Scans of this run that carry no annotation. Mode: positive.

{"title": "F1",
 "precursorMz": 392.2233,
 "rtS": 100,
 "msms": [[244.1626,999],[328.1892,907],[200.1017,880],[328.6925,831],[301.1786,805],[363.7092,719],[392.2201,628],[129.0636,500],[245.1718,427],[101.0697,394],[383.7040,391],[226.1527,352],[127.0845,348],[390.1685,348],[357.2010,342],[149.0227,322],[382.1782,319],[257.1274,312],[110.0696,309],[171.0769,283],[187.0781,273],[286.1384,263],[367.1179,263],[347.6980,246],[370.2064,246],[276.9920,237],[319.1628,237],[217.0723,230],[157.0744,227]]}

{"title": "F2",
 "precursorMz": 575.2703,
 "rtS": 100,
 "msms": [[318.1293,999],[575.2663,854],[450.2278,529],[573.2768,293],[573.2221,273],[533.2759,268],[319.1318,236],[570.2725,207],[187.0692,188],[171.0721,153],[353.1766,152],[567.2642,146],[429.6567,142],[189.0881,139],[304.1235,127],[320.1378,127],[451.2326,127],[557.2651,126],[428.2197,123],[217.1149,121],[260.1196,121],[572.2457,118],[481.2072,116],[206.0945,112],[421.9771,112],[540.7375,112],[244.1068,110],[563.7131,110],[170.0572,109],[368.1558,106],[446.7113,106],[255.1269,104],[297.1532,104],[156.0703,101],[248.0811,101],[450.3022,101]]}

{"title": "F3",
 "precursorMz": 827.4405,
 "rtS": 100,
 "msms": [[827.4324,999],[171.0720,208],[622.0186,200],[256.1656,188],[331.1551,166],[644.0220,164],[224.0787,133],[756.3955,130],[608.7589,128],[207.1129,123],[438.2133,121],[496.0695,121],[332.1700,118],[495.2056,118],[568.0165,118],[303.1837,111],[347.1342,111],[242.1125,109],[228.1314,106],[723.2172,106],[645.2380,104],[383.1599,102],[469.2828,102],[594.1996,102],[146.0623,101],[263.0713,101],[346.0338,101],[147.0646,99],[485.1902,99],[588.2427,99],[824.4173,99],[181.1348,96],[268.1244,96],[361.1745,94],[521.1435,94],[596.2486,94]]}

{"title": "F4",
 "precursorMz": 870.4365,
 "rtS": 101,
 "msms": [[870.4256,999],[342.1856,308],[584.3051,271],[341.1814,264],[399.1965,247],[384.1851,230],[313.1847,225],[187.1061,195],[242.1076,191],[466.7770,184],[243.1346,173],[530.2259,167],[185.0610,165],[609.3051,163],[517.5967,160],[437.1266,158],[442.1340,158],[697.1647,158],[258.1525,156],[600.7229,154],[544.7248,150],[245.0884,147],[292.1247,147],[528.2380,147],[685.5896,143],[657.6625,141],[248.1344,134],[281.1244,134],[523.2582,132],[644.0071,132],[188.1030,130],[244.1317,130],[499.2597,130],[230.1188,128],[249.1763,128],[494.2166,128]]}

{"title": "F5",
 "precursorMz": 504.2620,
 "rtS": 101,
 "msms": [[504.2597,999],[171.0759,296],[242.1147,185],[260.1227,137],[214.1298,107],[374.6814,100],[244.1279,97],[127.0837,90],[313.1825,73],[396.1747,73],[215.1274,67],[357.1789,65],[312.1629,63],[189.0833,62],[244.0892,60],[197.1007,60],[364.1153,59],[314.1799,58],[255.1402,58],[384.1910,57],[143.0823,57],[155.0830,57],[357.1086,56],[481.7399,54],[138.0644,52],[331.1592,52],[402.7017,48],[198.0855,46],[220.1310,46],[489.7256,45],[488.2057,44],[495.7535,44],[467.2215,43],[502.6960,43],[241.1205,42],[181.1320,42]]}

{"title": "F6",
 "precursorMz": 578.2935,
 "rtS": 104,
 "msms": [[578.2883,999],[450.2287,264],[353.1755,204],[451.2341,194],[533.2695,150],[534.2689,98],[576.2537,85],[535.2764,69],[415.1935,65],[120.0809,64],[414.7178,63],[575.2704,57],[189.0836,56],[560.2889,56],[318.1245,55],[354.1740,52],[352.1452,48],[378.7006,48],[414.2180,45],[452.2429,44],[169.0532,42],[554.2272,42],[572.2349,42],[249.0883,41],[319.1367,41],[576.2863,41],[246.1039,39],[286.1248,39],[432.1885,39],[491.2142,39],[561.2545,39],[171.0815,38],[244.0881,37],[324.1346,37],[342.1500,37],[344.0595,37]]}

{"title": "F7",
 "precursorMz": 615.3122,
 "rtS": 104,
 "msms": [[615.3069,999],[370.2053,639],[246.1061,600],[342.2088,343],[257.1227,269],[171.0742,228],[200.0986,162],[143.0816,161],[357.2161,157],[197.1274,143],[155.0799,137],[230.1097,135],[352.1363,132],[188.0974,129],[414.2253,121],[557.6480,121],[186.0884,115],[612.3567,111],[371.2152,108],[317.1216,107],[275.1137,104],[143.1154,103],[448.2097,102],[516.2300,102],[613.2648,102],[301.1845,98],[354.1924,98],[613.3314,98],[141.0762,95],[540.0063,95],[371.2038,92],[409.1129,92],[317.2208,91],[537.7518,91],[546.1375,91],[335.1403,90]]}

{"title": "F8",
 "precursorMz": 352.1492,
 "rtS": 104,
 "msms": [[352.1458,999],[247.1064,165],[127.0885,159],[229.1506,158],[175.0871,151],[235.1072,137],[287.1683,121],[270.1158,117],[326.1262,107],[326.7051,103],[335.1476,102],[221.1301,100],[305.1133,100],[282.1562,99],[199.0810,96],[267.0467,95],[325.1338,95],[342.1095,95],[203.0850,91],[232.0791,91],[266.1401,91],[186.0830,88],[227.1216,88],[260.0553,88],[268.1373,86],[256.1482,85],[272.7849,85],[280.0433,84],[196.1491,82],[336.1539,82],[120.0808,81],[333.1577,81],[240.1306,80],[243.0507,80],[317.1039,80]]}

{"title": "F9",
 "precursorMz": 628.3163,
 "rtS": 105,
 "msms": [[628.3107,999],[244.1665,395],[314.1174,161],[129.1005,121],[626.7985,103],[104.0517,89],[238.1168,85],[317.1443,85],[147.1136,76],[387.1593,75],[622.0193,74],[169.0951,70],[171.0762,64],[315.1199,63],[625.0374,59],[315.1992,59],[297.1936,58],[421.1272,55],[625.2734,54],[511.5157,53],[456.2130,51],[537.2583,49],[626.3164,49],[108.0474,49],[433.1909,48],[375.2080,46],[323.0643,45],[491.1174,45],[494.6520,45],[246.1821,44],[316.1177,44],[241.1185,44],[204.0948,43],[300.1625,43],[380.1583,43],[147.0742,42]]}

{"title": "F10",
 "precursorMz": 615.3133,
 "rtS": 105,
 "msms": [[615.3090,999],[246.1071,865],[370.2070,808],[171.0719,263],[257.1266,257],[342.2141,239],[229.1328,192],[200.1005,190],[129.0634,189],[230.1172,175],[268.1680,159],[197.1267,145],[299.1669,139],[186.0851,138],[229.1510,135],[483.2457,133],[223.1055,126],[171.1137,124],[271.1767,122],[371.2138,120],[187.1072,114],[561.2587,106],[605.3118,106],[242.1145,102],[271.0915,92],[227.0107,91],[244.1247,91],[285.1596,91],[499.6931,90],[512.1776,88],[612.8089,88],[224.1395,87],[247.1030,87],[485.2452,86],[120.0777,85],[370.2538,85]]}

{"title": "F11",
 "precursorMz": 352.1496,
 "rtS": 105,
 "msms": [[352.1462,999],[270.1476,224],[247.1028,130],[248.1125,89],[236.0740,77],[334.1358,77],[265.0828,75],[244.1255,74],[120.0849,72],[192.0636,71],[193.0896,71],[342.2163,70],[177.1080,67],[260.0586,67],[284.1120,67],[177.0016,66],[225.1345,66],[259.1095,66],[261.1327,66],[223.0283,65],[312.1302,65],[200.0792,64],[312.0388,64],[341.1054,64],[173.0941,63],[190.0937,63],[254.1075,63],[340.1247,62]]}

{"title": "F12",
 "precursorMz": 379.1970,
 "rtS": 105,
 "msms": [[379.1931,999],[377.1483,600],[169.0571,346],[289.9213,188],[333.0717,141],[262.1378,138],[327.1117,127],[156.1368,124],[313.2054,124],[317.8167,124],[328.0988,123],[227.0917,118],[315.1436,116],[124.0375,115],[377.2266,115],[290.0670,113],[294.1640,113],[243.0490,112],[348.0766,112],[144.0513,109],[233.0869,109],[372.6601,109],[129.0987,107],[261.1509,107],[220.0660,104],[373.1904,102],[256.0910,101],[162.1222,99],[337.8127,99],[205.0929,98],[359.1028,98]]}

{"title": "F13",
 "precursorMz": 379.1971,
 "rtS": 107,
 "msms": [[379.1942,999],[266.1100,263],[261.1275,186],[281.0702,154],[331.1231,147],[266.2117,144],[377.2072,142],[333.1833,131],[306.1120,130],[169.0575,128],[166.0507,124],[223.1234,124],[275.0907,122],[312.1092,122],[336.1469,122],[120.0647,121],[129.0996,119],[302.8061,119],[129.0612,117],[172.0093,117],[191.0541,117],[302.0412,117],[145.0970,115],[214.0875,114],[320.8040,114],[347.1305,114],[230.0856,112],[232.0823,110],[311.1690,110],[243.0398,108],[249.1167,108],[280.0609,108]]}

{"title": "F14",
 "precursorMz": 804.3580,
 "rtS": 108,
 "msms": [[804.3509,999],[373.1671,364],[430.1914,268],[311.1991,181],[155.0792,179],[432.1807,172],[508.1947,142],[365.1603,137],[520.2169,130],[678.3340,130],[559.2471,128],[295.1563,126],[156.0826,122],[299.1292,122],[260.1556,117],[434.1564,117],[444.1901,117],[800.3816,115],[374.1713,114],[639.2209,114],[412.1011,112],[471.2333,112],[559.2141,112],[358.2001,110],[258.1013,108],[541.2280,108],[547.2031,108],[110.0988,106],[187.0698,106],[228.1365,106],[238.1158,105],[543.2624,105],[276.1119,103],[480.1341,103],[736.2355,103],[210.1253,101]]}

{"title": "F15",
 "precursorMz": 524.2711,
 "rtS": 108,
 "msms": [[261.1221,999],[374.2028,624],[521.7599,586],[522.2560,487],[262.1270,473],[386.1660,330],[159.0769,292],[171.0757,221],[428.7278,192],[522.7583,188],[261.1551,188],[187.0683,187],[392.2195,176],[438.7359,171],[524.2712,163],[230.0808,150],[155.0803,145],[143.0827,130],[256.1653,125],[129.0983,121],[200.1025,120],[212.1007,119],[233.1275,117],[185.0949,117],[522.2189,116],[247.0990,114],[375.1995,111],[188.1052,110],[513.2579,110],[329.1854,100],[166.0872,99],[358.1364,98],[481.1086,96],[228.0982,95],[368.1531,93],[497.2815,92]]}

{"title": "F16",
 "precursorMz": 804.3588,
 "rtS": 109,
 "msms": [[804.3490,999],[373.1728,380],[430.1858,339],[801.3638,240],[228.1296,229],[473.2111,197],[240.1355,187],[414.1924,187],[523.2320,182],[302.1136,176],[171.0764,174],[205.0623,172],[277.1276,172],[802.3456,163],[470.0243,159],[431.1989,155],[535.6815,155],[421.6743,151],[527.1894,151],[561.7582,151],[127.0881,146],[432.1971,144],[221.0856,142],[238.1240,142],[456.1742,142],[257.1268,140],[590.2375,140],[374.2174,138],[544.2089,138],[437.2455,136],[548.6424,136],[584.6758,136],[189.1196,134],[494.2004,134],[259.1157,131],[365.6548,131]]}

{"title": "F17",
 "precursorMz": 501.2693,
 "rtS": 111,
 "msms": [[501.2657,999],[171.0752,570],[242.1128,448],[255.1446,311],[455.7387,306],[141.1010,288],[343.1972,246],[329.1897,239],[226.1174,237],[483.2478,235],[327.1653,225],[370.2068,203],[311.1771,183],[145.0570,181],[268.1287,181],[344.1958,181],[312.1657,179],[244.1302,175],[127.0858,172],[313.1618,171],[157.0956,170],[295.1443,158],[142.1040,150],[256.1278,150],[175.1099,144],[212.1371,139],[114.0545,138],[143.1164,134],[159.0755,131],[143.0841,130],[171.1088,127],[339.1595,123],[345.1790,123],[352.1429,123],[197.1293,119],[129.1004,117]]}

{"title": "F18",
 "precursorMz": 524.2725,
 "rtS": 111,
 "msms": [[438.7339,999],[521.7603,599],[261.1223,452],[522.2633,452],[386.1671,411],[374.1998,394],[392.2206,353],[522.7516,325],[424.1762,320],[159.0764,311],[392.7214,297],[127.0876,280],[276.1283,252],[230.0756,230],[375.2030,228],[129.0645,222],[335.1282,220],[521.2089,220],[327.2269,210],[199.0709,208],[439.2399,206],[187.0700,203],[522.2139,197],[115.0502,188],[212.0713,188],[362.2055,188],[318.1273,185],[155.0798,181],[487.2790,180],[261.1577,174],[313.1859,172],[497.2814,167],[244.1642,164],[440.2372,164],[358.1350,163],[420.1597,152]]}

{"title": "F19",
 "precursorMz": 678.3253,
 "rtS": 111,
 "msms": [[678.3196,999],[304.1019,401],[322.1125,360],[244.1274,245],[235.0821,204],[305.1026,150],[389.1923,146],[407.2034,142],[245.1332,107],[417.1858,104],[147.0744,86],[435.2027,81],[171.0755,81],[294.1190,81],[516.7701,76],[323.1153,75],[390.2047,74],[300.6765,69],[386.1340,67],[676.3340,67],[304.1581,64],[533.1743,63],[661.7516,63],[550.7557,62],[130.0556,60],[444.1322,60],[597.2061,60],[253.0870,59],[608.2236,59],[325.1566,58],[397.2132,58],[357.2233,57],[551.1160,57],[306.1467,56],[418.2005,56],[457.6506,56]]}

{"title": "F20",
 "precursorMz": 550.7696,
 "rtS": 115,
 "msms": [[486.7342,999],[550.7622,441],[487.2306,421],[446.2221,267],[419.1387,248],[431.2183,242],[346.1406,207],[227.1106,180],[414.2331,171],[141.0649,155],[171.0725,154],[143.0827,152],[110.0702,146],[390.6571,136],[487.7339,135],[323.1443,125],[383.1909,109],[421.1706,109],[155.0863,109],[354.1177,109],[548.2861,109],[486.2494,107],[156.0753,105],[248.1171,105],[333.1683,103],[318.1370,101],[408.2367,98],[159.0766,97],[447.2248,96],[421.6532,93],[242.1137,92],[197.1266,89],[422.1605,89],[300.1224,87],[313.1121,86],[305.1335,86]]}

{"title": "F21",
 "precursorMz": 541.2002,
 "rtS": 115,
 "msms": [[283.1043,999],[345.0744,251],[363.0853,246],[317.0803,241],[335.0904,196],[299.0691,165],[411.1942,105],[539.2807,102],[284.1084,98],[346.0812,70],[331.1614,48],[383.1901,44],[346.1605,40]]}

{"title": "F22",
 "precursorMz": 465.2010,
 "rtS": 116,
 "msms": [[465.1965,999],[318.1283,360],[143.0799,173],[120.0801,146],[205.0823,136],[261.1212,135],[171.0779,114],[319.1274,92],[148.0583,83],[187.0705,83],[400.6797,74],[136.0755,69],[262.1262,63],[233.1280,62],[379.6813,55],[170.0462,53],[271.1131,47],[216.1002,39],[279.1286,35],[137.0771,34],[114.0562,33],[168.0054,32],[335.7055,31],[448.1909,31],[202.0484,31],[360.6881,31],[277.1046,31],[313.1684,31],[110.0721,30],[130.0515,30],[311.1922,30],[188.0659,30],[231.1131,30],[401.1726,30],[144.0834,29],[258.1046,29]]}

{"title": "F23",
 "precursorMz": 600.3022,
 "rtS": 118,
 "msms": [[189.0865,999],[600.2971,837],[430.1922,695],[171.0765,628],[412.2151,550],[242.1138,476],[299.1324,274],[431.1960,269],[413.2130,167],[408.6664,166],[214.1187,162],[143.0818,145],[243.1099,144],[472.6955,137],[155.0830,111],[355.1571,111],[260.1225,102],[228.0991,96],[261.1260,96],[190.0907,92],[172.0800,90],[421.1906,89],[338.2737,86],[166.0540,84],[191.0899,84],[333.0509,82],[339.2848,82],[300.1350,81],[271.1396,78],[337.2558,77],[417.1728,77],[342.2090,77],[363.0656,76],[299.1757,74],[320.1126,74],[155.0451,72]]}

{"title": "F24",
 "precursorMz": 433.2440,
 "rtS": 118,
 "msms": [[433.2408,999],[336.1892,137],[138.0521,100],[239.1368,97],[317.0801,95],[407.1056,87],[299.0703,75],[337.1926,74],[280.0963,70],[335.0916,68],[262.1207,67],[261.1172,65],[363.0866,59],[171.1490,57],[229.1548,57],[235.1042,57],[150.0513,47],[177.0088,47],[236.1098,46],[304.1096,41],[313.1190,41],[305.1057,40],[169.1035,39],[344.1704,39],[389.1049,39],[382.6653,39],[303.0901,38],[132.1017,38],[366.1585,38],[382.1516,38],[130.0511,37],[361.6739,37],[392.2116,37],[431.7080,37],[107.0505,37],[369.2410,37]]}

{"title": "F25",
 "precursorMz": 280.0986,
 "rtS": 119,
 "msms": [[280.0960,999],[136.0792,256],[261.1237,210],[165.0315,188],[116.0707,170],[176.0021,160],[113.0706,158],[168.0518,150],[236.0765,146],[256.0623,138],[261.1895,138],[146.0526,136],[119.0723,134],[167.0960,132],[219.1142,132],[119.0492,130],[132.0582,130],[147.0090,130],[199.0277,130],[171.0370,128],[247.0603,128],[164.0206,126],[223.0758,126],[107.0455,124],[125.1237,124],[254.9743,124],[158.0581,118],[231.0616,118],[248.1312,118],[262.1005,118],[185.1530,116],[229.0495,116]]}

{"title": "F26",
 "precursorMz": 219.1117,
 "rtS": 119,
 "msms": [[144.0805,999],[145.0828,286],[143.0712,159],[177.0583,113],[216.0809,98],[116.0551,93],[159.0429,93],[146.0870,92],[145.0346,87],[217.0998,86],[155.0401,85],[156.0628,83],[97.9928,82],[190.0678,82],[155.0652,78],[195.1220,78],[117.0720,75],[207.0641,75],[134.0808,72],[107.0506,70],[203.0544,70],[195.0164,68],[157.0813,67],[217.0386,66],[130.9969,64],[100.9782,63],[175.9678,63],[192.0374,61],[207.0441,60],[154.0703,57],[108.0494,48],[130.0603,48],[209.0190,42],[157.0613,41]]}

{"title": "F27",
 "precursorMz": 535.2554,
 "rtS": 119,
 "msms": [[535.2502,999],[171.0753,478],[242.1120,376],[120.0808,171],[143.0825,141],[532.7762,134],[403.2046,88],[389.1782,86],[130.0692,79],[295.1393,77],[313.1430,74],[337.2730,73],[127.0845,72],[285.1576,72],[214.1169,71],[261.1250,71],[318.1433,70],[327.1118,70],[147.0770,66],[460.2070,66],[406.2158,65],[173.1046,64],[340.1593,63],[200.0989,61],[103.0527,61],[388.1827,61],[262.1187,60],[489.7158,58],[403.7092,57],[257.1302,56],[262.8163,56],[115.0587,55],[139.0530,55],[218.0659,55],[330.6596,54],[333.8219,54]]}

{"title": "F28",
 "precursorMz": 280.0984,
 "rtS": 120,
 "msms": [[280.0961,999],[107.0488,154],[261.1242,130],[136.0762,116],[156.0851,92],[208.1193,90],[197.0208,85],[146.0959,83],[155.0800,83],[163.9925,83],[208.0131,83],[123.0730,81],[152.9975,81],[224.0726,81],[125.0992,80],[153.1059,80],[193.0121,80],[135.0319,76],[206.1500,76],[218.0130,76],[240.1676,76],[147.0206,75],[98.0598,74],[187.0018,74],[203.0496,73],[257.1334,73],[273.1169,73],[175.0502,71]]}

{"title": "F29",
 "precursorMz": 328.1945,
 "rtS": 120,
 "msms": [[280.0977,999],[303.1052,351],[326.2029,251],[285.2778,242],[150.0570,226],[271.1023,226],[284.1412,222],[326.1426,188],[255.0632,182],[244.0787,178],[319.1103,176],[284.1505,167],[196.0627,161],[261.1277,161],[295.1060,161],[294.1048,157],[317.6747,157],[317.0805,153],[179.1234,148],[229.1529,146],[292.1246,142],[140.9958,140],[141.0998,140],[138.0807,136],[197.0588,136],[113.1052,130],[235.0757,130],[138.0223,128],[234.1088,128],[240.1337,127],[320.1211,123],[213.0563,121],[318.1076,121]]}

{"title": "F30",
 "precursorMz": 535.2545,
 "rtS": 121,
 "msms": [[535.2492,999],[171.0748,186],[242.1120,180],[532.7761,131],[388.1785,115],[120.0850,113],[143.0788,112],[460.2088,112],[533.2865,87],[200.1003,81],[408.6726,81],[233.1230,79],[101.0682,71],[147.0707,67],[389.1847,67],[438.2131,65],[243.1174,60],[276.0453,59],[383.1947,59],[268.1243,57],[327.1153,57],[376.1989,55],[322.1276,54],[277.0515,53],[142.0494,53],[172.0909,52],[400.2054,52],[461.2166,52],[154.0974,50],[204.0851,50],[204.1334,50],[216.1013,50],[273.1564,50],[276.1127,50],[196.1101,50],[403.2082,49]]}

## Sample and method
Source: Streptococcus pneumoniae
Instrument: maXis
This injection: material: biofilm extract
Title: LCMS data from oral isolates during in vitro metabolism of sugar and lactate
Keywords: oral bacteria
